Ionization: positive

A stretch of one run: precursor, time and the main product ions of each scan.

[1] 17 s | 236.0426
peaks <- data.frame(mzs = c(176.984, 125.002, 193.032, 135.970, 90.946, 179.000, 175.020, 79.001, 128.965, 206.022, 97.010, 178.014, 194.994, 108.959, 151.977, 177.092, 182.114, 72.936),
  intensities = c(999, 543, 456, 340, 260, 220, 204, 144, 140, 136, 132, 132, 132, 128, 124, 124, 124, 120))

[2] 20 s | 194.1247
peaks <- data.frame(mzs = c(135.047, 107.048, 138.065, 114.948, 93.073, 107.084, 174.978, 106.991, 107.075, 89.040, 107.057, 143.026, 124.999, 137.944, 177.892, 131.920),
  intensities = c(999, 566, 375, 126, 112, 105, 101, 94, 90, 87, 83, 58, 50, 50, 43, 40))

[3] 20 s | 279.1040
peaks <- data.frame(mzs = c(149.023, 176.984, 153.955, 219.058, 194.996, 136.951, 196.000, 205.011, 148.985, 202.998, 178.999, 236.031, 221.014, 150.024, 177.989, 118.941, 219.037, 135.948),
  intensities = c(999, 888, 416, 281, 239, 213, 213, 211, 208, 203, 198, 174, 171, 148, 140, 127, 107, 106))

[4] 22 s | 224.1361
peaks <- data.frame(mzs = c(91.053, 165.053, 93.071, 149.022, 165.070, 95.049, 103.056, 204.947, 166.057, 138.057, 149.034, 77.037, 168.998, 85.026, 119.051, 164.038, 97.008, 147.043),
  intensities = c(999, 838, 803, 371, 333, 175, 165, 161, 127, 113, 110, 103, 103, 100, 100, 89, 82, 82))

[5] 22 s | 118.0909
peaks <- data.frame(mzs = c(98.513, 80.943, 71.676, 76.161),
  intensities = c(999, 726, 182, 182))

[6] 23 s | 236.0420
peaks <- data.frame(mzs = c(176.984, 124.999, 125.010, 194.995, 199.999, 193.021, 117.959, 152.997, 153.953, 176.014, 148.045, 106.989, 90.947, 167.970, 102.970, 190.966, 213.974, 105.933),
  intensities = c(999, 840, 787, 778, 681, 504, 477, 451, 371, 345, 336, 310, 283, 283, 274, 274, 265, 256))

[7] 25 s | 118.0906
peaks <- data.frame(mzs = c(118.087, 106.943, 113.962, 74.892, 102.054, 99.028),
  intensities = c(999, 117, 102, 81, 71, 46))

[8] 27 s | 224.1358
peaks <- data.frame(mzs = c(93.070, 91.054, 165.057, 121.065, 119.047, 93.078, 209.947, 77.039, 118.939, 122.066, 184.933, 105.032, 105.044, 103.058, 88.952, 135.045, 80.056, 94.072),
  intensities = c(999, 996, 905, 488, 321, 207, 137, 130, 127, 120, 120, 110, 110, 107, 104, 104, 97, 94))

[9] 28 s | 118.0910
peaks <- data.frame(mzs = c(104.018, 91.052, 72.487),
  intensities = c(999, 879, 240))

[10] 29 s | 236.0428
peaks <- data.frame(mzs = c(176.982, 125.003, 106.994, 132.994, 193.081, 193.021, 152.995, 139.018, 162.971, 97.016, 109.971, 151.964, 159.975, 179.012, 148.995, 153.889, 107.954, 149.060),
  intensities = c(999, 644, 455, 416, 316, 278, 266, 211, 205, 194, 194, 183, 183, 183, 178, 178, 172, 172))

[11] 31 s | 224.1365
peaks <- data.frame(mzs = c(93.070, 165.056, 91.055, 121.066, 166.057, 121.074, 92.059, 94.070, 135.044, 95.089, 119.047, 103.066, 108.917, 208.963, 88.932, 121.033, 137.956, 171.014),
  intensities = c(999, 815, 601, 546, 332, 320, 234, 203, 176, 137, 121, 113, 113, 105, 98, 98, 98, 98))

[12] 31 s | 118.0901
peaks <- data.frame(mzs = c(106.953, 106.942, 105.037, 111.988, 102.054, 97.035),
  intensities = c(999, 911, 881, 881, 735, 382))

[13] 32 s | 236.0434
peaks <- data.frame(mzs = c(176.984, 125.020, 193.030, 136.952, 118.941, 153.957, 158.975, 106.991, 125.006, 148.988, 162.971, 176.087, 219.029, 100.967, 166.998, 194.989, 175.016, 90.948),
  intensities = c(999, 198, 198, 169, 166, 160, 145, 129, 129, 114, 108, 108, 108, 101, 99, 99, 97, 95))

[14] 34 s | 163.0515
peaks <- data.frame(mzs = c(135.049, 84.960, 117.039, 146.030, 145.036, 112.086, 104.044, 121.032, 134.082, 137.070, 150.986, 92.042, 135.077, 136.050, 125.008, 139.961, 99.028, 105.022),
  intensities = c(999, 807, 596, 397, 337, 245, 238, 218, 205, 205, 205, 199, 192, 192, 185, 185, 179, 179))

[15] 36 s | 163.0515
peaks <- data.frame(mzs = c(135.050, 118.039, 121.075, 117.042, 158.053, 99.076, 104.050, 121.089, 140.068, 84.043, 91.052, 102.949, 126.089, 127.093, 137.050, 91.061, 147.028, 98.060),
  intensities = c(999, 746, 712, 643, 425, 367, 367, 367, 367, 345, 345, 333, 333, 333, 321, 310, 310, 299))

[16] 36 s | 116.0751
peaks <- data.frame(mzs = c(97.075, 98.059, 95.019, 84.086, 97.084, 79.104),
  intensities = c(999, 973, 435, 423, 333, 192))

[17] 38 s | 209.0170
peaks <- data.frame(mzs = c(122.926, 169.962, 172.084, 103.063, 122.961, 123.929, 97.028, 124.922, 84.960, 167.875, 123.830, 193.901, 203.007),
  intensities = c(999, 200, 194, 182, 182, 170, 164, 164, 157, 42, 36, 36, 36))

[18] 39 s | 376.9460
peaks <- data.frame(mzs = c(209.009, 122.925, 206.886, 208.972, 208.883, 211.007, 124.922, 209.033, 290.842, 236.080, 210.011, 206.911, 210.976, 292.847, 200.128, 231.992, 123.928, 198.135),
  intensities = c(999, 365, 335, 130, 123, 110, 63, 57, 51, 36, 34, 33, 33, 30, 29, 24, 21, 20))

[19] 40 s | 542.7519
peaks <- data.frame(mzs = c(212.853, 290.848, 214.851, 301.008, 372.237, 206.888, 236.084, 291.973, 261.031, 292.940, 236.072, 298.993, 250.808, 251.026, 213.077, 396.868, 174.897, 231.974),
  intensities = c(999, 288, 250, 215, 195, 162, 157, 154, 147, 139, 134, 131, 124, 124, 119, 114, 109, 104))

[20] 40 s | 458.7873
peaks <- data.frame(mzs = c(457.203, 198.123, 216.064, 232.116, 213.073, 212.844, 216.121, 242.099, 175.121, 174.897, 421.182, 116.071, 439.185, 154.086, 154.135, 457.179, 214.844, 278.131),
  intensities = c(999, 959, 748, 507, 482, 463, 448, 409, 374, 369, 350, 344, 315, 295, 280, 280, 276, 276))

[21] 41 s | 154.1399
peaks <- data.frame(mzs = c(95.061, 110.072, 98.984, 137.097, 109.073, 122.070, 136.086, 137.111, 94.053, 81.059, 93.045, 136.052, 83.064, 80.035, 81.046, 105.043, 125.042, 96.065),
  intensities = c(999, 264, 219, 152, 100, 83, 78, 68, 57, 54, 54, 54, 50, 47, 45, 45, 45, 42))

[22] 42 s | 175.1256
peaks <- data.frame(mzs = c(116.070, 130.098, 158.089, 130.117, 84.083, 116.083, 97.047, 113.073, 133.099, 153.013, 116.999, 98.059, 114.114, 159.090, 115.084, 98.986, 116.157, 118.014),
  intensities = c(999, 749, 590, 367, 282, 239, 175, 175, 175, 175, 165, 159, 149, 144, 138, 117, 69, 64))

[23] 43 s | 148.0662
peaks <- data.frame(mzs = c(84.045, 130.050, 102.055, 85.048, 85.028),
  intensities = c(999, 119, 116, 84, 15))

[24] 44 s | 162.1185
peaks <- data.frame(mzs = c(103.039, 102.092, 85.028, 104.042, 121.050, 104.053, 103.096, 98.062, 160.096, 86.033),
  intensities = c(999, 533, 284, 48, 41, 24, 23, 20, 14, 14))

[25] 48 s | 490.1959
peaks <- data.frame(mzs = c(148.060, 184.074, 264.038, 130.049, 378.072, 147.074, 84.044, 360.062, 102.055, 146.084, 360.089, 149.065, 184.102, 146.096, 361.060, 191.104, 147.024, 130.089),
  intensities = c(999, 683, 289, 285, 221, 174, 169, 146, 89, 52, 51, 50, 33, 31, 30, 28, 26, 25))

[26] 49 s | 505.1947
peaks <- data.frame(mzs = c(162.076, 144.066, 98.060, 116.071, 163.077, 145.048, 161.093, 325.115, 163.060, 164.088, 162.108, 85.029, 162.133, 191.105, 145.070),
  intensities = c(999, 217, 174, 137, 91, 55, 27, 26, 25, 24, 23, 14, 14, 13, 13))

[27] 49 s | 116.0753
peaks <- data.frame(mzs = c(98.060, 105.040, 98.066, 102.946, 114.067, 96.049, 105.029, 99.854),
  intensities = c(999, 999, 721, 627, 604, 558, 325, 256))

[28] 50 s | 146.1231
peaks <- data.frame(mzs = c(87.044, 146.121, 101.016, 84.044, 98.061, 144.102, 85.029, 88.047, 100.077, 130.048, 124.999, 85.063, 98.071, 110.056, 103.043, 143.083, 100.047, 137.070),
  intensities = c(999, 498, 207, 148, 87, 78, 36, 33, 29, 22, 17, 16, 16, 15, 15, 14, 13, 13))

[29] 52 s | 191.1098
peaks <- data.frame(mzs = c(127.087, 84.081, 173.092, 100.074, 110.060, 128.070, 144.033, 130.083, 174.076, 84.045, 128.086, 173.109, 100.087, 102.055, 130.050, 98.062, 85.028, 85.084),
  intensities = c(999, 431, 255, 192, 97, 85, 65, 61, 61, 61, 50, 41, 39, 37, 35, 34, 33, 26))

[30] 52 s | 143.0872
peaks <- data.frame(mzs = c(97.076, 98.082, 101.071, 84.081, 83.061, 98.059, 102.055),
  intensities = c(999, 75, 47, 35, 27, 21, 15))

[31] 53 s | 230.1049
peaks <- data.frame(mzs = c(186.077, 127.033, 186.106, 172.061, 172.071, 100.020, 144.064, 158.081, 128.037, 168.066, 94.049, 187.110, 86.055, 129.032, 143.025, 156.078, 165.075, 88.051),
  intensities = c(999, 861, 382, 209, 126, 102, 83, 82, 57, 55, 51, 49, 44, 37, 36, 36, 36, 33))

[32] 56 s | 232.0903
peaks <- data.frame(mzs = c(186.077, 172.061, 187.079, 127.034, 186.101, 142.086, 140.072, 96.082, 168.066, 144.065, 158.079, 126.053, 86.061, 215.101, 172.087, 84.043, 187.116, 141.073),
  intensities = c(999, 284, 108, 95, 90, 82, 65, 45, 44, 44, 43, 32, 31, 28, 23, 21, 20, 20))

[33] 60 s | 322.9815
peaks <- data.frame(mzs = c(231.966, 134.974, 223.963, 205.985, 203.970, 178.964, 177.992, 177.955, 277.972, 151.977, 205.951, 232.980, 112.050, 206.960, 224.970, 213.956, 160.952, 120.958),
  intensities = c(999, 657, 600, 497, 460, 444, 436, 381, 377, 365, 365, 326, 274, 270, 203, 195, 180, 174))

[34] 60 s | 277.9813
peaks <- data.frame(mzs = c(260.113, 242.102, 149.025, 232.116, 128.071, 261.117, 214.107, 176.984, 260.135, 100.076, 146.042, 216.078, 219.059, 242.120, 84.083, 260.151, 112.074, 142.084),
  intensities = c(999, 423, 231, 164, 162, 136, 99, 98, 96, 89, 81, 81, 81, 79, 75, 56, 51, 43))

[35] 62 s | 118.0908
peaks <- data.frame(mzs = c(118.087, 78.998, 94.922, 71.932),
  intensities = c(999, 76, 29, 22))

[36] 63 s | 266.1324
peaks <- data.frame(mzs = c(248.114, 156.076, 249.101, 110.069, 84.045, 212.088, 221.105, 176.985, 230.097, 156.090, 95.063, 176.997, 166.060, 221.124, 249.091, 266.129, 250.126, 249.120),
  intensities = c(999, 350, 290, 257, 255, 255, 213, 193, 193, 188, 166, 142, 133, 133, 124, 120, 117, 115))

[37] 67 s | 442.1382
peaks <- data.frame(mzs = c(118.087, 97.028, 325.049, 213.013, 397.147, 119.087, 143.027, 379.147, 379.136, 151.065, 326.045, 98.032, 143.034, 398.153, 325.082, 325.020, 302.097, 380.140),
  intensities = c(999, 435, 268, 225, 149, 68, 66, 63, 59, 50, 44, 39, 39, 33, 31, 31, 29, 28))

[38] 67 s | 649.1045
peaks <- data.frame(mzs = c(325.045, 97.029, 326.050, 213.016, 326.045, 213.032, 322.138, 98.032, 169.063, 299.085, 165.063, 215.017, 331.995, 357.070, 471.956, 304.099, 484.058, 229.115),
  intensities = c(999, 261, 100, 96, 81, 60, 49, 43, 41, 39, 38, 38, 38, 38, 37, 36, 36, 34))

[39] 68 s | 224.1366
peaks <- data.frame(mzs = c(93.072, 165.054, 91.053, 121.064, 93.060, 84.046, 166.081, 166.052, 165.094, 91.065, 177.129, 121.097, 181.040, 103.052, 80.053, 96.062, 109.063, 110.104),
  intensities = c(999, 870, 253, 201, 198, 158, 152, 135, 121, 103, 103, 98, 92, 89, 86, 86, 86, 86))

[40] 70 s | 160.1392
peaks <- data.frame(mzs = c(101.059, 158.102, 84.042, 98.986, 116.072, 130.062, 88.071, 102.060, 152.988, 98.012, 112.076, 102.072, 116.999, 147.004, 99.083, 122.942, 146.072, 98.062),
  intensities = c(999, 153, 97, 80, 75, 63, 46, 43, 43, 39, 39, 38, 38, 37, 35, 35, 34, 33))

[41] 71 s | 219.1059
peaks <- data.frame(mzs = c(176.986, 153.957, 130.053, 136.955, 194.995, 157.069, 144.063, 148.990, 156.065, 114.985, 140.068, 161.066, 133.000, 92.111, 140.032, 144.964, 178.988, 88.969),
  intensities = c(999, 532, 502, 467, 378, 355, 313, 313, 296, 278, 266, 266, 225, 213, 213, 207, 207, 201))

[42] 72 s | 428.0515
peaks <- data.frame(mzs = c(136.061, 348.074, 176.995, 266.119, 320.112, 381.166, 186.075, 260.027, 149.073, 190.119, 203.088, 385.151, 147.087, 241.170, 179.027, 322.085, 330.054, 174.076),
  intensities = c(999, 195, 111, 101, 89, 81, 68, 56, 54, 50, 49, 46, 45, 45, 44, 42, 42, 40))

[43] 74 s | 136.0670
peaks <- data.frame(mzs = c(119.035, 94.041, 119.053, 109.051, 105.038, 126.061, 91.069, 85.092, 120.037, 119.068, 92.029, 109.103, 113.031),
  intensities = c(999, 229, 129, 124, 93, 82, 77, 72, 59, 51, 39, 36, 26))

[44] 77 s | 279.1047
peaks <- data.frame(mzs = c(149.023, 176.986, 219.058, 244.117, 148.990, 194.998, 178.999, 262.124, 153.954, 150.027, 203.001, 130.080, 173.051, 121.040, 238.049, 162.969, 123.056, 154.082),
  intensities = c(999, 579, 440, 311, 270, 232, 223, 212, 192, 162, 160, 154, 145, 134, 127, 97, 96, 96))

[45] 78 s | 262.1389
peaks <- data.frame(mzs = c(136.039, 182.045, 84.044, 164.035, 216.121, 130.050, 210.040, 197.090, 134.042, 116.035, 199.112, 108.039, 176.977, 228.053, 158.082, 200.059, 202.094, 216.137),
  intensities = c(999, 765, 741, 691, 533, 498, 393, 308, 264, 231, 208, 196, 196, 196, 182, 182, 179, 176))

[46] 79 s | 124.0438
peaks <- data.frame(mzs = c(80.050, 96.044, 78.033, 81.049, 79.032, 111.029, 98.059, 97.049, 93.060, 97.061, 122.022),
  intensities = c(999, 341, 266, 37, 34, 34, 25, 23, 21, 18, 18))

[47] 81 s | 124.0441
peaks <- data.frame(mzs = c(80.049, 78.034, 96.044, 81.053, 79.037, 97.051, 111.031),
  intensities = c(999, 490, 453, 116, 68, 45, 24))

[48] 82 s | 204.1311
peaks <- data.frame(mzs = c(85.028, 144.105, 145.051, 146.053, 145.103, 117.025, 86.033, 163.963, 103.040, 132.996, 159.971, 84.961, 123.053, 145.093, 154.054, 84.046, 86.058, 84.970),
  intensities = c(999, 101, 96, 53, 45, 39, 31, 31, 27, 27, 27, 26, 26, 26, 24, 24, 23, 22))

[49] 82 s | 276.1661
peaks <- data.frame(mzs = c(195.114, 129.102, 100.076, 176.980, 84.044, 202.999, 112.075, 176.991, 259.131, 147.108, 258.138, 153.954, 258.150, 130.100, 240.135, 132.994, 112.084, 153.106),
  intensities = c(999, 934, 783, 328, 322, 304, 292, 286, 258, 253, 224, 181, 181, 168, 160, 158, 153, 141))

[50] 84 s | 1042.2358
peaks <- data.frame(mzs = c(348.071, 695.130, 349.072, 136.062, 696.132, 348.127, 350.071, 349.100, 748.037, 695.203, 695.296, 499.958),
  intensities = c(999, 218, 191, 72, 71, 43, 23, 15, 12, 12, 11, 10))

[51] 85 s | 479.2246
peaks <- data.frame(mzs = c(230.097, 186.104, 230.114, 121.077, 230.125, 435.201, 127.034, 128.033, 185.109, 231.118, 131.072, 185.094, 335.174, 435.219, 97.028, 220.115, 287.957, 390.021),
  intensities = c(999, 231, 208, 145, 143, 86, 82, 82, 68, 68, 61, 59, 58, 58, 54, 53, 51, 51))

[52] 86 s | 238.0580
peaks <- data.frame(mzs = c(186.106, 125.007, 165.100, 121.076, 108.051, 219.040, 82.054, 126.052, 136.951, 140.070, 187.127, 84.053, 154.035, 174.068, 201.084, 125.034, 164.984, 168.024),
  intensities = c(999, 620, 461, 390, 203, 187, 176, 176, 176, 170, 170, 165, 165, 165, 165, 159, 159, 159))

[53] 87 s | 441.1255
peaks <- data.frame(mzs = c(179.047, 308.088, 88.020, 233.062, 134.029, 439.220, 312.072, 231.049, 161.065, 162.034, 230.115, 126.061, 278.968, 139.016, 274.149, 279.114, 141.045, 167.045),
  intensities = c(999, 975, 302, 197, 189, 189, 181, 177, 165, 149, 149, 145, 145, 141, 141, 141, 137, 133))

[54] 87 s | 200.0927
peaks <- data.frame(mzs = c(141.010, 142.015, 131.977, 86.058, 148.980, 148.986, 164.982, 145.988, 136.954, 117.953, 154.988, 84.079, 125.059, 114.989, 153.096, 194.990, 170.048, 176.991),
  intensities = c(999, 136, 125, 119, 119, 119, 114, 112, 110, 77, 77, 73, 70, 68, 68, 68, 64, 64))

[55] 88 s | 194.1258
peaks <- data.frame(mzs = c(135.042, 138.066, 129.014, 125.008, 125.034, 136.050, 107.051, 135.056, 155.131, 94.919, 110.860, 150.820, 84.915),
  intensities = c(999, 279, 262, 237, 229, 169, 161, 152, 102, 59, 59, 59, 51))

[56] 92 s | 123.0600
peaks <- data.frame(mzs = c(80.050, 96.045, 78.036, 81.053, 106.029, 95.064, 105.043, 111.032, 97.049, 95.052, 94.052, 105.062, 107.031, 79.039, 94.068, 78.050, 120.064),
  intensities = c(999, 184, 88, 46, 40, 28, 21, 21, 16, 14, 14, 14, 12, 12, 12, 11, 10))

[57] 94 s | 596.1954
peaks <- data.frame(mzs = c(364.073, 152.057, 364.098, 365.083, 514.223, 305.917, 164.034, 190.979, 553.217, 405.043, 142.090, 221.027, 402.982, 408.022, 438.189, 175.029, 406.134, 503.421),
  intensities = c(999, 909, 236, 130, 127, 112, 109, 109, 109, 102, 99, 96, 96, 96, 93, 90, 90, 90))

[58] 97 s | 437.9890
peaks <- data.frame(mzs = c(247.128, 393.983, 179.966, 89.939, 420.965, 347.978, 167.970, 150.968, 223.956, 303.986, 148.975, 191.967, 217.008, 90.946, 135.946, 161.976, 138.055, 287.942),
  intensities = c(999, 520, 493, 424, 396, 378, 350, 299, 272, 272, 249, 239, 226, 221, 203, 203, 198, 189))

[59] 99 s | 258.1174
peaks <- data.frame(mzs = c(84.044, 130.050, 129.065, 241.080, 195.074, 176.984, 104.106, 131.053, 223.061, 167.083, 241.102, 129.076, 85.045, 241.117, 154.965, 213.086, 168.083, 126.077),
  intensities = c(999, 467, 316, 223, 107, 97, 92, 79, 78, 72, 72, 67, 65, 60, 59, 59, 57, 55))

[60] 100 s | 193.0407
peaks <- data.frame(mzs = c(135.046, 129.022, 107.049, 81.059, 89.039, 111.009, 126.004, 167.002, 110.069, 175.090, 125.001, 125.097, 91.055, 167.053, 177.125, 127.084, 132.059, 176.120),
  intensities = c(999, 508, 389, 194, 189, 184, 178, 173, 167, 162, 157, 157, 151, 146, 146, 140, 140, 140))

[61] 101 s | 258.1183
peaks <- data.frame(mzs = c(84.045, 130.049, 147.076, 241.082, 223.072, 195.079, 129.067, 167.080, 131.054, 212.103, 171.078, 213.083, 136.958, 176.984, 85.049, 200.003, 194.990, 159.968),
  intensities = c(999, 795, 173, 165, 94, 72, 65, 57, 56, 46, 43, 38, 35, 35, 25, 25, 25, 24))

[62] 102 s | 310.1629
peaks <- data.frame(mzs = c(121.076, 250.119, 232.108, 106.066, 109.077, 238.121, 122.081, 175.078, 93.058, 104.048, 146.065, 84.043, 122.063, 164.085, 200.090, 276.096, 238.135, 233.089),
  intensities = c(999, 753, 341, 217, 166, 164, 149, 147, 127, 108, 99, 94, 88, 88, 87, 83, 74, 72))

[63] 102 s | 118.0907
peaks <- data.frame(mzs = c(118.088, 85.903, 77.488),
  intensities = c(999, 34, 23))

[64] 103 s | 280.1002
peaks <- data.frame(mzs = c(149.023, 176.986, 152.032, 219.055, 197.011, 179.002, 152.045, 153.968, 170.043, 153.957, 130.049, 173.052, 218.066, 162.966, 200.055, 218.082, 171.040, 203.996),
  intensities = c(999, 595, 443, 418, 262, 254, 179, 169, 158, 156, 152, 148, 139, 125, 121, 114, 110, 110))

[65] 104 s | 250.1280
peaks <- data.frame(mzs = c(121.076, 232.108, 187.087, 84.045, 104.050, 233.092, 130.052, 122.080, 91.058, 233.107, 232.131, 186.102, 233.158, 145.075, 174.984, 106.066, 234.097, 89.047),
  intensities = c(999, 435, 328, 271, 225, 222, 161, 128, 124, 114, 82, 76, 69, 61, 61, 57, 54, 52))

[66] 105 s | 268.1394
peaks <- data.frame(mzs = c(121.076, 94.065, 232.108, 122.059, 84.044, 123.067, 130.049, 233.094, 187.086, 250.120, 122.080, 137.046, 106.065, 233.111, 104.049, 93.058, 175.088, 95.068),
  intensities = c(999, 854, 615, 347, 308, 255, 181, 178, 155, 148, 114, 112, 107, 103, 73, 70, 68, 56))

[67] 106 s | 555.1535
peaks <- data.frame(mzs = c(250.120, 315.049, 250.107, 300.004, 290.110, 158.015, 332.973, 204.024, 444.096, 176.022, 268.129, 197.012, 333.061, 356.028, 313.012, 172.971, 426.099, 333.046),
  intensities = c(999, 755, 488, 464, 410, 404, 399, 387, 369, 363, 357, 339, 333, 333, 321, 309, 303, 285))

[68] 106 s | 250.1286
peaks <- data.frame(mzs = c(121.077, 232.108, 84.045, 233.092, 187.088, 104.050, 130.050, 233.108, 186.104, 106.064, 122.078, 91.054, 89.041, 135.057, 83.059, 234.095, 205.094, 219.989),
  intensities = c(999, 722, 270, 256, 216, 169, 131, 122, 115, 108, 99, 97, 93, 58, 52, 48, 45, 39))

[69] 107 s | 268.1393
peaks <- data.frame(mzs = c(121.076, 94.065, 232.109, 123.068, 122.060, 84.044, 130.050, 250.121, 233.091, 122.079, 104.049, 106.065, 233.110, 187.088, 91.054, 95.068, 93.057, 175.087),
  intensities = c(999, 746, 520, 307, 295, 266, 229, 168, 146, 132, 131, 104, 86, 80, 66, 64, 59, 58))

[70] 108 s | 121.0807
peaks <- data.frame(mzs = c(104.051, 91.053, 94.064, 95.048, 96.042, 92.064, 106.035, 119.094, 69.984, 95.065, 93.057, 104.910, 116.143),
  intensities = c(999, 528, 425, 412, 393, 361, 232, 148, 135, 129, 122, 58, 45))

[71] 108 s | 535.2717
peaks <- data.frame(mzs = c(268.129, 250.119, 121.076, 232.109, 94.065, 251.122, 269.132, 233.093, 130.050, 268.162, 123.068, 122.058, 233.112, 187.087, 84.044, 186.105, 122.079, 129.066),
  intensities = c(999, 857, 281, 252, 155, 133, 113, 68, 64, 54, 45, 44, 30, 29, 25, 23, 19, 19))

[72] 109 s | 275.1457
peaks <- data.frame(mzs = c(176.983, 238.072, 130.051, 97.029, 192.065, 84.044, 194.997, 240.096, 154.050, 200.000, 175.118, 140.082, 98.032, 238.045, 174.994, 114.058, 177.993, 161.071),
  intensities = c(999, 804, 703, 647, 346, 313, 296, 290, 236, 234, 228, 222, 213, 192, 180, 168, 168, 165))

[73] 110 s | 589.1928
peaks <- data.frame(mzs = c(571.164, 250.118, 322.044, 268.128, 121.075, 292.036, 552.141, 433.073, 196.005, 570.157, 421.108, 212.007, 261.031, 252.045, 211.023, 572.166, 138.078, 253.062),
  intensities = c(999, 889, 722, 655, 636, 559, 550, 497, 492, 373, 359, 315, 296, 291, 277, 263, 258, 258))

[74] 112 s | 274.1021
peaks <- data.frame(mzs = c(238.075, 97.028, 256.081, 130.051, 176.984, 192.063, 192.066, 84.044, 192.081, 142.049, 194.999, 226.077, 239.078, 226.073, 127.037, 211.085, 198.073, 96.046),
  intensities = c(999, 932, 442, 430, 427, 385, 362, 325, 252, 230, 220, 210, 170, 152, 142, 137, 132, 130))
